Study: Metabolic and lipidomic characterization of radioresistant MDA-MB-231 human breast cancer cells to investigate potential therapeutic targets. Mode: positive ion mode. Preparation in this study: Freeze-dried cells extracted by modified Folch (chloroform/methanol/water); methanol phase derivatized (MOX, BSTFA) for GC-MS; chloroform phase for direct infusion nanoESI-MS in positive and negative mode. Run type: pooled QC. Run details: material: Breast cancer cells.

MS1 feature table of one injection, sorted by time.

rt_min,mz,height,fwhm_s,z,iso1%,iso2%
1.70,773.0,1.8e4,6,-,-,-
1.70,676.0,1.7e4,9,-,-,-
1.70,746.5,3.6e4,5,-,-,-
1.70,815.2,2.9e4,7,-,-,-
1.70,1036.1,2.5e4,4,-,-,-
1.70,721.3,2.5e4,2,-,-,-
1.70,985.4,2.5e4,3,-,-,-
1.70,773.4,2.2e4,9,-,-,-
1.70,814.6,2.1e4,2,-,-,-
1.70,776.2,2.0e4,5,-,-,-
1.70,1015.3,1.9e4,6,-,-,-
1.70,625.0,1.9e4,1,-,-,-
1.70,591.1,1.7e4,4,-,-,-
1.70,596.3,1.7e4,1,-,-,-
1.70,784.3,2.7e4,4,-,-,-
1.70,623.2,2.7e4,2,-,-,-
1.70,575.8,2.2e4,5,-,-,-
1.70,613.1,2.1e4,4,-,-,-
1.70,793.3,2.0e4,6,-,-,-
1.70,1088.0,1.9e4,2,-,-,-
1.70,807.3,1.8e4,2,-,-,-
1.70,686.2,1.8e4,7,-,-,-
1.71,817.1,3.6e4,4,-,-,-
1.71,775.1,2.3e4,3,1,65,-
1.71,537.1,2.0e4,8,-,-,-
1.71,825.5,1.9e4,3,-,-,-
1.71,591.8,1.8e4,6,-,-,-
1.71,688.6,1.8e4,1,-,-,-
1.71,1072.6,1.7e4,5,1,103,-
1.71,827.7,3.0e4,1,-,-,-
1.71,614.9,2.8e4,3,-,-,-
1.71,1034.1,2.3e4,7,-,-,-
1.71,744.5,2.2e4,6,-,-,-
1.71,748.5,2.2e4,10,-,-,-
1.71,640.2,2.1e4,2,-,-,-
1.71,522.5,2.0e4,5,-,-,-
1.71,754.6,1.9e4,1,-,-,-
1.71,817.7,3.1e4,7,-,-,-
1.71,592.9,3.0e4,15,-,-,-
1.71,703.7,2.6e4,3,-,-,-
1.71,1039.7,2.5e4,2,-,-,-
1.71,668.1,2.1e4,7,-,-,-
1.71,590.7,2.0e4,2,-,-,-
1.71,896.1,3.2e4,1,-,-,-
1.71,824.0,2.3e4,3,-,-,-
1.71,614.2,2.0e4,9,-,-,-
1.71,671.5,2.3e4,4,-,-,-
1.71,612.2,2.2e4,9,-,-,-
1.71,744.3,2.1e4,3,-,-,-
1.71,1042.5,2.0e4,6,-,-,-
1.71,826.1,1.9e4,3,-,-,-
1.72,508.7,2.8e4,2,-,-,-
1.72,1168.4,2.6e4,5,-,-,-
1.72,623.2,2.3e4,6,-,-,-
1.72,687.9,1.9e4,3,-,-,-
1.72,532.6,1.8e4,1,-,-,-
1.72,769.5,1.8e4,3,-,-,-
1.72,1168.2,2.5e4,6,-,-,-
1.72,1070.7,2.2e4,2,-,-,-
1.72,1044.2,2.2e4,2,-,-,-
1.72,593.6,1.9e4,3,-,-,-
1.72,702.8,1.8e4,7,-,-,-
1.72,791.4,1.8e4,3,-,-,-
1.72,533.2,1.7e4,4,-,-,-
1.72,1014.2,3.2e4,10,-,-,-
1.72,774.6,2.9e4,4,-,-,-
1.72,1039.3,2.0e4,7,-,-,-
1.72,1036.7,2.5e4,2,-,-,-
1.72,671.2,1.9e4,9,-,-,-
1.72,614.7,1.8e4,1,-,-,-
1.72,734.8,3.0e4,2,-,-,-
1.72,782.8,2.7e4,4,-,-,-
1.72,576.1,2.6e4,5,-,-,-
1.72,600.9,2.2e4,8,1,59,-
1.72,1008.7,2.1e4,3,-,-,-
1.73,744.3,2.4e4,2,-,-,-
1.73,1068.8,2.3e4,2,-,-,-
1.73,894.8,2.1e4,3,-,-,-
1.73,810.0,1.9e4,3,-,-,-
1.73,680.0,1.9e4,2,-,-,-
1.73,612.4,1.9e4,2,-,-,-
1.73,821.5,1.7e4,3,-,-,-
1.73,824.4,2.9e4,1,-,-,-
1.73,747.4,2.4e4,14,-,-,-
1.73,808.5,2.3e4,4,-,-,-
1.73,1083.9,1.9e4,2,-,-,-
1.73,812.9,1.7e4,2,-,-,-
1.73,762.4,3.6e4,11,-,-,-
1.73,821.2,2.7e4,4,-,-,-
1.73,987.4,1.9e4,2,-,-,-
1.74,805.1,3.1e4,5,1,69,-
1.74,808.6,3.0e4,3,-,-,-
1.74,562.6,2.0e4,2,-,-,-
1.74,827.7,1.8e4,4,-,-,-
1.74,720.6,3.5e4,3,-,-,-
1.74,609.3,3.1e4,3,-,-,-
1.74,684.2,2.8e4,3,1,70,-
1.74,824.2,2.2e4,6,-,-,-
1.74,706.5,2.0e4,5,-,-,-
1.74,825.3,2.0e4,1,-,-,-
1.74,750.2,1.9e4,5,-,-,-
1.74,641.1,1.7e4,6,-,-,-
1.74,622.9,2.4e4,3,-,-,-
1.74,598.7,1.9e4,11,-,-,-
1.74,1033.1,1.8e4,2,-,-,-
1.74,1040.3,1.7e4,3,-,-,-
1.74,833.1,2.8e4,6,-,-,-
1.74,721.3,2.3e4,6,-,-,-
1.74,1037.4,2.2e4,2,-,-,-
1.74,611.5,2.1e4,1,-,-,-
1.74,811.5,2.1e4,9,-,-,-
1.74,836.3,2.0e4,2,-,-,-
1.74,943.8,1.8e4,2,-,-,-
1.74,643.2,1.8e4,2,-,-,-
1.74,702.3,1.7e4,2,-,-,-
1.74,895.5,3.3e4,1,-,-,-
1.74,799.8,2.8e4,3,-,-,-
1.74,814.5,2.1e4,7,-,-,-
1.74,775.6,2.0e4,3,-,-,-
1.74,680.2,1.9e4,3,-,-,-
1.74,1034.4,1.9e4,6,-,-,-
1.75,816.0,2.5e4,2,-,-,-
1.75,790.7,2.0e4,4,-,-,-
1.75,1057.6,1.9e4,4,-,-,-
1.75,809.1,1.7e4,2,-,-,-
1.75,707.6,1.7e4,3,-,-,-
1.75,768.5,3.0e4,7,-,-,-
1.75,480.6,2.3e4,3,-,-,-
1.75,704.6,2.2e4,7,-,-,-
1.75,624.3,2.0e4,11,-,-,-
1.75,687.1,1.9e4,3,-,-,-
1.75,704.0,1.8e4,3,-,-,-
1.75,1058.2,1.8e4,1,-,-,-
1.75,564.4,3.4e4,3,-,-,-
1.75,795.3,3.0e4,0,-,-,-
1.75,776.6,2.0e4,10,-,-,-
1.75,806.2,2.0e4,17,-,-,-
1.75,1169.0,1.9e4,4,-,-,-
1.75,895.7,3.3e4,9,1,61,-
1.75,508.5,2.7e4,4,-,-,-
1.75,762.7,2.2e4,1,-,-,-
1.75,831.7,2.0e4,15,-,-,-
1.75,609.9,3.2e4,4,-,-,-
1.75,759.6,2.9e4,7,-,-,-
1.75,811.7,2.3e4,4,-,-,-
1.75,792.4,2.2e4,7,-,-,-
1.75,580.0,2.1e4,5,-,-,-
1.75,533.3,1.9e4,1,-,-,-
1.75,1168.5,1.8e4,2,-,-,-
1.75,811.0,1.8e4,2,-,-,-
1.75,850.3,1.8e4,1,-,-,-
1.75,598.3,1.8e4,7,-,-,-
1.76,578.8,3.3e4,5,-,-,-
1.76,895.3,2.7e4,1,-,-,-
1.76,834.8,2.6e4,5,-,-,-
1.76,775.3,2.5e4,4,-,-,-
1.76,734.7,2.2e4,0,-,-,-
1.76,770.5,2.0e4,2,-,-,-
1.76,612.9,2.5e4,2,-,-,-
1.76,1169.4,2.2e4,1,-,-,-
1.76,1055.5,1.9e4,4,-,-,-
1.76,504.6,1.9e4,5,-,-,-
1.76,616.7,1.9e4,3,-,-,-
1.76,533.1,1.8e4,3,-,-,-
1.76,816.8,3.5e4,4,-,-,-
1.76,734.1,2.8e4,2,-,-,-
1.76,809.6,2.5e4,3,-,-,-
1.76,944.2,2.1e4,5,1,60,-
1.76,782.3,1.9e4,4,-,-,-
1.76,628.0,1.9e4,4,-,-,-
1.76,577.6,3.1e4,1,-,-,-
1.76,576.7,3.0e4,8,-,-,-
1.76,896.9,2.0e4,1,1,60,-
1.76,584.6,1.9e4,2,-,-,-
1.76,593.0,3.4e4,3,-,-,-
1.76,820.8,2.5e4,1,-,-,-
1.76,627.3,2.4e4,4,-,-,-
1.76,595.7,2.4e4,6,-,-,-
1.76,1039.0,2.4e4,5,-,-,-
1.77,1035.5,3.1e4,6,-,-,-
1.77,798.0,2.1e4,5,-,-,-
1.77,646.9,1.9e4,2,-,-,-
1.77,762.2,3.0e4,5,-,-,-
1.77,832.8,2.7e4,15,-,-,-
1.77,796.3,2.7e4,9,-,-,-
1.77,895.3,2.6e4,4,-,-,-
1.77,1026.1,1.8e4,1,1,78,-
1.77,566.9,1.7e4,5,-,-,-
1.77,842.9,1.7e4,6,-,-,-
1.77,817.3,3.0e4,6,-,-,-
1.77,704.1,2.7e4,5,1,54,-
1.77,768.5,2.7e4,6,-,-,-
1.77,596.7,2.0e4,1,-,-,-
1.77,641.7,1.8e4,6,-,-,-
1.77,735.6,1.8e4,2,-,-,-
1.77,565.1,2.3e4,8,-,-,-
1.77,615.2,1.9e4,3,-,-,-
1.77,1057.9,1.8e4,1,-,-,-
1.77,615.8,1.8e4,7,-,-,-
1.77,815.0,3.3e4,10,-,-,-
1.77,508.7,2.9e4,6,-,-,-
1.77,626.9,2.5e4,9,-,-,-
1.77,986.2,2.4e4,3,1,52,-
1.77,768.7,2.4e4,1,-,-,-
1.77,576.9,2.3e4,4,-,-,-
1.77,806.6,1.9e4,3,-,-,-
1.77,773.8,1.8e4,7,-,-,-
1.78,820.6,3.5e4,3,1,51,-
1.78,785.1,3.3e4,9,-,-,-
1.78,564.2,3.2e4,4,-,-,-
1.78,799.1,2.1e4,2,-,-,-
1.78,607.8,2.1e4,11,-,-,-
1.78,593.9,2.0e4,1,-,-,-
1.78,537.1,1.9e4,6,-,-,-
1.78,564.8,1.8e4,2,-,-,-
1.78,632.7,1.8e4,2,-,-,-
1.78,562.9,3.6e4,2,-,-,-
1.78,684.1,2.4e4,8,-,-,-
1.78,808.9,2.0e4,3,-,-,-
1.78,702.5,2.0e4,1,-,-,-
1.78,1032.7,2.0e4,2,-,-,-
1.78,690.4,2.0e4,3,-,-,-
1.78,789.7,2.9e4,4,-,-,-
1.78,791.3,2.4e4,8,-,-,-
1.78,775.4,2.3e4,2,-,-,-
1.78,1035.0,2.2e4,2,-,-,-
1.78,613.1,2.2e4,4,-,-,-
1.78,676.2,1.9e4,2,-,-,-
1.78,592.7,3.3e4,5,-,-,-
1.78,814.8,2.6e4,3,-,-,-
1.78,1169.4,2.2e4,3,-,-,-
1.78,564.6,1.9e4,5,-,-,-
1.78,628.6,1.7e4,3,-,-,-
1.78,1037.4,2.8e4,2,-,-,-
1.78,985.3,2.6e4,11,-,-,-
1.78,896.9,1.9e4,2,-,-,-
1.78,1008.3,1.8e4,1,-,-,-
1.78,748.2,1.8e4,3,1,76,-
1.78,628.3,1.7e4,1,-,-,-
1.79,720.1,3.2e4,2,-,-,-
1.79,762.6,2.9e4,5,-,-,-
1.79,985.1,2.4e4,5,-,-,-
1.79,638.0,1.9e4,1,-,-,-
1.79,606.7,2.4e4,3,-,-,-
1.79,522.9,2.1e4,6,-,-,-
1.79,707.5,1.7e4,7,-,-,-
1.79,612.6,2.3e4,4,-,-,-
1.79,783.7,2.2e4,8,-,-,-
1.79,616.9,2.0e4,7,-,-,-
1.79,721.6,1.9e4,1,-,-,-
1.79,679.9,1.8e4,3,-,-,-
1.79,686.3,1.7e4,3,-,-,-
1.79,810.6,2.5e4,10,-,-,-
1.79,579.4,2.2e4,1,-,-,-
1.79,782.3,2.2e4,2,-,-,-
1.79,641.2,2.0e4,2,-,-,-
1.79,1056.0,2.0e4,3,-,-,-
1.79,1044.3,1.9e4,2,-,-,-
1.79,730.4,1.9e4,6,-,-,-
1.79,599.1,1.8e4,2,-,-,-
1.79,772.5,1.8e4,6,-,-,-
1.79,594.2,3.3e4,8,-,-,-
1.79,775.1,2.4e4,4,-,-,-
1.79,812.2,2.4e4,2,-,-,-
1.79,795.9,2.2e4,3,-,-,-
1.79,809.4,2.0e4,11,-,-,-
1.79,676.9,1.8e4,4,-,-,-
1.79,1072.7,1.7e4,5,-,-,-
1.80,720.9,3.2e4,2,-,-,-
1.80,796.8,2.3e4,8,-,-,-
1.80,522.1,1.9e4,5,-,-,-
1.80,607.6,1.9e4,5,-,-,-
1.80,844.2,1.7e4,2,-,-,-
1.80,485.0,1.7e4,5,-,-,-
1.80,624.9,2.5e4,5,-,-,-
1.80,575.8,2.2e4,6,-,-,-
1.80,807.7,2.0e4,1,-,-,-
1.80,782.7,3.1e4,7,-,-,-
1.80,769.5,2.9e4,4,-,-,-
1.80,826.1,2.5e4,11,-,-,-
1.80,748.5,2.5e4,4,-,-,-
1.80,733.2,2.2e4,4,-,-,-
1.80,810.2,2.0e4,1,-,-,-
1.80,1043.1,1.8e4,2,-,-,-
1.80,776.3,1.7e4,2,-,-,-
1.80,805.1,3.6e4,8,-,-,-
1.80,782.5,2.8e4,13,-,-,-
1.80,531.7,1.8e4,1,-,-,-
1.80,827.7,1.8e4,2,-,-,-
1.80,986.4,2.4e4,6,1,58,-
1.80,504.6,2.3e4,3,-,-,-
1.80,744.6,2.1e4,1,-,-,-
1.80,1038.5,2.0e4,6,-,-,-
1.80,945.1,1.8e4,2,-,-,-
1.80,633.1,1.7e4,5,-,-,-
1.81,609.2,3.1e4,4,-,-,-
1.81,821.9,2.5e4,2,-,-,-
1.81,616.7,1.9e4,2,-,-,-
1.81,744.4,1.8e4,5,-,-,-
1.81,533.2,1.8e4,2,-,-,-
1.81,718.5,2.8e4,3,-,-,-
1.81,686.1,2.4e4,2,-,-,-
1.81,704.3,2.3e4,8,-,-,-
1.81,641.5,1.8e4,3,-,-,-
1.81,831.2,1.8e4,5,-,-,-
1.81,1036.0,2.4e4,3,-,-,-
1.81,894.9,2.2e4,2,-,-,-
1.81,795.6,2.1e4,5,-,-,-
1.81,627.6,1.9e4,2,-,-,-
1.81,1042.2,1.9e4,4,-,-,-
1.81,812.5,1.8e4,9,-,-,-
1.81,833.4,2.9e4,2,-,-,-
1.81,593.3,2.7e4,5,-,-,-
1.81,747.8,2.0e4,8,-,-,-
1.81,773.3,2.0e4,8,-,-,-
1.81,835.8,1.9e4,2,1,60,-
1.81,747.0,1.9e4,2,-,-,-
1.82,895.8,3.1e4,10,-,-,-
1.82,821.2,2.7e4,2,-,-,-
1.82,1168.3,2.6e4,5,-,-,-
1.82,825.2,2.1e4,5,-,-,-
1.82,794.6,2.1e4,10,-,-,-
1.82,585.0,2.0e4,3,-,-,-
1.82,1037.7,1.7e4,6,-,-,-
1.82,707.3,1.7e4,3,-,-,-
1.82,590.9,2.5e4,6,-,-,-
1.82,734.9,2.2e4,3,-,-,-
1.82,522.5,2.2e4,14,-,-,-
1.82,624.6,2.1e4,8,-,-,-
1.82,686.9,2.0e4,2,-,-,-
1.82,730.6,1.9e4,4,1,70,-
1.82,613.2,2.3e4,4,-,-,-
1.82,833.4,2.2e4,8,-,-,-
1.82,719.8,2.1e4,5,-,-,-
1.82,825.7,1.9e4,9,-,-,-
1.82,986.4,1.8e4,2,-,-,-
1.82,809.9,1.8e4,5,-,-,-
1.82,811.5,1.7e4,5,-,-,-
1.82,576.5,2.9e4,4,-,-,-
1.82,580.6,2.2e4,3,-,-,-
1.82,1041.8,1.8e4,3,-,-,-
1.82,596.9,1.8e4,4,-,-,-
1.82,1033.1,1.8e4,5,-,-,-
1.82,843.0,1.7e4,3,-,-,-
1.82,598.9,2.4e4,4,-,-,-
1.82,835.1,2.2e4,16,-,-,-
1.82,485.0,2.0e4,8,-,-,-
1.82,643.0,1.9e4,1,-,-,-
1.82,623.1,1.8e4,5,-,-,-
1.82,757.9,1.7e4,2,-,-,-
1.83,810.5,2.7e4,7,-,-,-
1.83,773.1,1.9e4,2,-,-,-
1.83,984.3,1.8e4,1,-,-,-
1.83,806.7,1.7e4,3,-,-,-
1.83,822.5,2.7e4,7,-,-,-
1.83,746.7,2.6e4,2,-,-,-
1.83,797.8,2.5e4,4,-,-,-
1.83,615.0,2.3e4,9,-,-,-
1.83,680.0,2.1e4,6,-,-,-
1.83,759.8,3.0e4,2,-,-,-
1.83,577.9,2.5e4,4,-,-,-
1.83,823.2,2.4e4,4,-,-,-
1.83,774.5,2.3e4,6,-,-,-
1.83,564.0,2.3e4,4,-,-,-
1.83,1058.9,2.1e4,1,-,-,-
1.83,775.0,1.9e4,2,-,-,-
1.83,796.3,1.9e4,4,-,-,-
1.83,678.5,1.7e4,4,-,-,-
1.83,612.1,2.7e4,5,-,-,-
1.83,814.7,2.4e4,2,-,-,-
1.83,504.6,2.2e4,4,-,-,-
1.83,735.5,2.1e4,3,-,-,-
1.83,640.9,2.0e4,12,-,-,-
1.83,903.9,1.9e4,2,-,-,-
1.83,766.6,1.8e4,6,-,-,-
1.83,703.7,1.7e4,1,-,-,-
1.83,721.3,2.8e4,7,-,-,-
1.83,1034.8,2.2e4,7,-,-,-
1.83,984.7,1.8e4,3,-,-,-
1.83,830.7,1.8e4,6,-,-,-
1.83,1023.8,1.7e4,2,-,-,-
1.84,776.2,2.2e4,4,-,-,-
1.84,562.8,2.7e4,4,-,-,-
1.84,532.4,2.6e4,1,-,-,-
1.84,706.5,2.4e4,5,-,-,-
1.84,772.5,2.1e4,8,-,-,-
1.84,669.9,2.0e4,5,-,-,-
1.84,792.3,2.0e4,5,-,-,-
1.84,769.4,1.9e4,6,-,-,-
1.84,704.8,1.8e4,2,-,-,-
1.84,600.6,1.8e4,3,-,-,-
1.84,630.8,1.8e4,6,-,-,-
1.84,826.3,1.8e4,1,1,81,-
1.84,746.5,3.6e4,9,-,-,-
1.84,1035.8,3.5e4,1,1,69,-
1.84,508.7,2.6e4,5,-,-,-
1.84,1019.7,2.2e4,5,1,46,-
1.84,791.5,2.0e4,1,-,-,-
1.84,780.4,1.9e4,8,-,-,-
1.84,823.5,1.8e4,6,-,-,-
